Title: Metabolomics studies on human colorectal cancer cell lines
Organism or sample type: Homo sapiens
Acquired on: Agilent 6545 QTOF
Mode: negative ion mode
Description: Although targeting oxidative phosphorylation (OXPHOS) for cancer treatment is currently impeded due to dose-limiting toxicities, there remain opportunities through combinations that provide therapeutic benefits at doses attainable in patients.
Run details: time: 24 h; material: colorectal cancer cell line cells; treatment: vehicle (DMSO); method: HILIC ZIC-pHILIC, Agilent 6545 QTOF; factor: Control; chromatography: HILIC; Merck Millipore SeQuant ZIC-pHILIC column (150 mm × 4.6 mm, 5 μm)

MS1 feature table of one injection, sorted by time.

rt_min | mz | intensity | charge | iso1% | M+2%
15.70 | 297.152 | 2.8e3 | - | - | -
15.70 | 195.828 | 2.4e3 | - | - | -
15.70 | 309.122 | 2.3e3 | - | - | -
15.70 | 139.014 | 2.2e3 | - | - | -
15.71 | 159.045 | 6.9e3 | - | - | -
15.71 | 195.811 | 4.9e3 | - | - | -
15.71 | 318.075 | 2.7e3 | - | - | -
15.71 | 462.090 | 2.4e3 | - | - | -
15.72 | 96.979 | 7.7e3 | - | - | -
15.72 | 436.086 | 7.2e3 | - | - | -
15.72 | 154.037 | 4.5e3 | - | - | -
15.72 | 342.024 | 4.3e3 | - | - | -
15.72 | 253.017 | 3.2e3 | - | - | -
15.72 | 528.003 | 2.7e3 | - | - | -
15.72 | 528.032 | 2.3e3 | - | - | -
15.72 | 717.099 | 2.1e3 | - | - | -
15.73 | 80.928 | 1.0e4 | - | - | -
15.73 | 252.034 | 8.2e3 | - | - | -
15.73 | 115.040 | 7.8e3 | - | - | -
15.73 | 197.808 | 5.9e3 | - | - | -
15.73 | 190.031 | 5.6e3 | - | - | -
15.73 | 120.053 | 5.4e3 | - | - | -
15.73 | 134.047 | 5.2e3 | - | - | -
15.73 | 94.925 | 4.9e3 | - | - | -
15.73 | 115.053 | 4.8e3 | - | - | -
15.73 | 372.051 | 4.3e3 | - | - | -
15.73 | 136.863 | 4.3e3 | - | - | -
15.73 | 254.881 | 4.0e3 | - | - | -
15.73 | 257.819 | 3.9e3 | - | - | -
15.73 | 311.187 | 3.5e3 | - | - | -
15.73 | 194.905 | 3.4e3 | - | - | -
15.73 | 252.998 | 2.6e3 | - | - | -
15.73 | 344.998 | 2.5e3 | - | - | -
15.73 | 426.026 | 2.5e3 | - | - | -
15.73 | 307.068 | 2.5e3 | - | - | -
15.73 | 118.914 | 2.1e3 | - | - | -
15.75 | 311.167 | 7.8e3 | 1 | 20 | -
15.75 | 325.183 | 6.0e3 | - | - | -
15.75 | 715.098 | 5.5e3 | - | - | -
15.75 | 199.805 | 3.2e3 | - | - | -
